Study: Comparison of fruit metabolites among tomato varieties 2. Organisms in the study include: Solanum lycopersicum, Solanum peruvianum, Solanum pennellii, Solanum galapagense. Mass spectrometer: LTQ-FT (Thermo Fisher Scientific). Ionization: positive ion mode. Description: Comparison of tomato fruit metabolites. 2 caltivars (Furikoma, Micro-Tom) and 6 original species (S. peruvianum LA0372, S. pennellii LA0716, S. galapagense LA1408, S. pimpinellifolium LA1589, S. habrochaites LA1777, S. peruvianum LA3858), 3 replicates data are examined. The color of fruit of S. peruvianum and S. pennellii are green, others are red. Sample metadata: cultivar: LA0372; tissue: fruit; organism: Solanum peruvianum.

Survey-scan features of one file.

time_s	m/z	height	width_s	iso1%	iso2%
1297	254.139	3.3e4	8	-	-
1297	573.364	1.4e4	38	-	-
1297	571.348	1.3e4	22	-	-
1297	239.212	1.1e4	19	-	-
1299	695.294	4.4e4	8	-	-
1299	478.185	1.2e4	8	-	-
1299	1123.681	1.1e4	12	-	-
1301	540.947	3.3e4	43	-	-
1301	294.264	2.0e4	47	-	-
1301	810.397	1.6e4	27	-	-
1301	555.354	1.5e4	29	-	-
1301	934.271	1.3e4	19	-	-
1303	378.040	2.0e4	13	-	-
1303	143.118	1.2e4	47	-	-
1303	378.043	6.6e3	14	-	-
1305	1092.534	3.1e4	9	88	-
1305	539.359	1.2e4	49	-	-
1307	1114.040	5.8e4	7	-	-
1308	811.923	3.0e4	47	-	-
1310	794.572	4.7e4	9	-	-
1312	967.432	6.5e4	5	-	-
1312	952.650	5.8e4	7	170	-
1312	967.680	5.2e4	7	-	-
1312	489.144	5.0e4	7	-	-
1314	953.671	6.1e4	12	-	-
1314	1271.271	6.1e4	7	-	-
1314	783.164	5.8e4	7	-	-
1314	359.749	3.7e4	19	-	-
1314	269.809	3.6e4	9	-	-
1314	359.745	3.5e4	16	-	-
1314	810.898	2.0e4	37	-	-
1315	924.904	6.8e4	9	-	-
1315	762.922	4.1e4	7	-	-
1315	539.615	3.6e4	14	-	-
1315	215.847	3.3e4	11	-	-
1321	817.551	1.9e4	11	-	-
1322	1020.969	4.7e4	7	-	-
1322	1093.549	2.6e4	7	-	-
1324	1006.712	6.4e4	7	-	-
1328	235.183	1.6e4	18	-	-
1330	557.371	1.6e4	11	-	-
1331	436.755	4.8e4	10	-	-
1331	810.397	1.9e4	65	-	-
1333	295.103	4.4e4	7	-	-
1333	457.150	2.9e4	7	-	-
1335	1034.605	5.5e4	9	-	-
1335	619.212	4.9e4	9	-	-
1335	528.773	2.2e4	7	-	-
1337	902.515	3.2e4	7	-	-
1340	379.040	4.4e4	25	-	-
1340	266.233	2.9e4	11	-	-
1340	609.217	1.1e4	11	-	-
1342	294.264	1.6e4	51	-	-
1342	143.118	1.2e4	6	-	-
1342	239.212	1.2e4	26	-	-
1344	142.098	6.0e4	12	-	-
1344	435.129	5.0e4	8	-	-
1344	811.920	2.3e4	49	-	-
1346	249.206	3.8e4	68	-	-
1346	539.358	1.4e4	11	-	-
1346	308.001	1.2e4	17	-	-
1346	236.114	1.2e4	23	-	-
1350	557.369	2.3e4	46	-	-
1350	573.364	1.6e4	42	-	-
1350	489.132	1.3e4	8	-	-
1350	587.343	1.2e4	41	-	-
1350	569.333	9.4e3	15	-	-
1350	391.284	5.6e3	9	-	-
1352	381.036	1.5e4	46	-	-
1352	382.029	1.2e4	28	-	-
1354	469.354	2.5e4	21	-	-
1354	541.374	2.1e4	36	-	-
1354	606.386	1.1e4	30	-	-
1354	810.884	1.0e4	43	-	-
1355	379.039	4.7e4	17	-	-
1355	555.353	2.2e4	44	-	-
1355	1119.730	1.7e4	39	-	-
1355	810.899	1.6e4	46	-	-
1355	537.343	1.1e4	35	-	-
1357	688.262	5.1e4	9	-	-
1359	559.385	1.8e4	51	-	-
1359	575.380	1.4e4	33	-	-
1359	609.299	1.1e4	30	-	-
1361	1014.494	5.3e4	8	-	-
1361	450.227	5.3e4	6	-	-
1361	266.233	4.1e4	37	-	-
1361	773.195	1.9e4	9	-	-
1361	461.139	1.7e4	7	-	-
1361	810.435	8.2e3	19	-	-
1363	543.389	1.5e4	33	-	-
1365	236.184	4.4e4	10	-	-
1365	610.274	1.9e4	55	-	-
1365	1070.007	1.9e4	10	-	-
1365	525.379	1.2e4	17	-	-
1367	1102.702	2.2e4	46	-	-
1367	343.103	2.0e4	7	-	-
1367	571.348	1.6e4	44	-	-
1367	198.185	1.5e4	42	-	-
1367	507.369	9.4e3	24	-	-
1369	540.613	4.6e4	53	-	-
1369	1123.679	1.3e4	32	-	-
1369	491.148	9.9e3	13	-	-
1370	235.179	3.5e4	65	-	-
1370	1118.726	2.6e4	48	-	-
1370	239.212	1.5e4	18	-	-
1370	308.001	1.4e4	14	-	-
1370	324.207	1.1e4	17	-	-
1370	703.428	1.0e4	17	-	-
1372	142.098	6.1e4	29	-	-
1372	377.043	4.9e4	13	16	-
1372	609.270	4.7e4	49	-	-
1372	810.382	1.2e4	16	-	-
1372	556.358	8.3e3	14	-	-
1376	457.201	5.7e4	11	-	-
1376	474.234	3.2e4	11	-	-
1376	592.407	1.2e4	22	-	-
1376	521.348	1.2e4	9	-	-
1376	207.159	1.1e4	18	-	-
1376	619.209	1.1e4	20	-	-
1377	541.282	1.9e4	38	-	-
1377	818.918	1.8e4	7	-	-
1377	811.400	1.1e4	41	-	-
1379	551.352	9.2e3	11	-	-
1381	592.422	5.6e4	7	-	-
1381	249.206	3.6e4	55	-	-
1381	1101.701	3.2e4	60	-	-
1381	235.183	2.3e4	16	-	-
1381	523.363	1.4e4	16	-	-
1386	1085.454	6.5e4	12	-	-
1386	457.211	5.8e4	12	-	-
1388	1447.242	5.8e4	5	-	-
1388	359.750	3.5e4	14	-	-
1388	539.619	3.4e4	12	-	-
1388	269.811	3.0e4	12	-	-
1388	1446.968	2.8e4	7	149	-
1388	215.849	2.4e4	16	-	-
1388	1085.419	2.2e4	9	-	-
1388	359.742	1.9e4	12	-	-
1390	1447.912	6.7e4	9	-	-
1390	1447.580	5.2e4	9	-	-
1390	1086.789	3.3e4	9	-	-
1390	359.746	2.7e4	18	-	-
1390	1086.569	2.2e4	10	-	-
1390	143.118	1.5e4	39	-	-
1391	178.087	3.1e4	9	-	-
1395	1093.246	4.7e4	7	-	-
1398	1128.521	6.3e4	7	87	-
1398	1128.271	5.7e4	7	135	-
1398	1074.894	5.5e4	17	-	-
1398	810.898	1.9e4	31	-	-
1398	1253.375	1.6e4	17	246	-
1402	1075.037	5.3e4	19	-	-
1402	1100.212	3.3e4	7	-	-
1402	1253.542	2.5e4	15	150	-
1402	1074.465	1.7e4	19	-	-
1404	376.034	4.3e4	19	-	-
1404	1074.608	3.2e4	14	-	-
1404	473.146	1.2e4	7	-	-
1404	1074.856	8.7e3	23	-	-
1404	551.323	8.1e3	15	-	-
1405	521.166	2.5e4	8	-	-
1405	1075.465	2.2e4	10	-	-
1407	1075.179	4.0e4	19	-	-
1407	266.233	3.4e4	21	-	-
1407	435.129	3.3e4	8	-	-
1409	236.184	5.0e4	27	-	-
1409	1074.749	4.6e4	19	-	-
1409	457.201	2.6e4	14	-	-
1409	818.413	1.3e4	55	-	-
1409	1075.611	1.1e4	16	-	-
1409	575.380	9.5e3	27	-	-
1409	199.029	9.3e3	14	-	-
1410	474.234	2.4e4	10	-	-
1410	571.348	1.4e4	45	-	-
1410	585.327	8.6e3	24	-	-
1412	787.211	4.6e4	9	-	-
1412	523.363	1.2e4	23	-	-
1412	553.338	1.2e4	14	-	-
1412	207.159	1.1e4	23	-	-
1414	377.042	5.4e4	52	-	-
1414	266.233	3.1e4	13	-	-
1414	541.374	1.5e4	56	-	-
1414	573.364	1.5e4	58	-	-
1416	198.185	1.5e4	27	-	-
1416	239.212	1.4e4	32	-	-
1416	543.389	1.0e4	44	-	-
1418	142.098	6.1e4	48	-	-
1418	606.385	1.3e4	38	-	-
1418	559.385	1.2e4	36	-	-
1420	143.118	1.2e4	13	-	-
1420	540.938	8.7e3	10	-	-
1422	266.233	3.2e4	15	-	-
1422	557.369	1.7e4	64	-	-
1422	382.029	1.3e4	20	-	-
1424	142.098	5.0e4	9	-	-
1424	1091.322	4.5e4	16	-	-
1424	1091.035	2.9e4	13	-	-
1424	249.206	2.8e4	9	-	-
1424	1091.750	2.3e4	13	-	-
1424	1090.892	1.9e4	13	88	-
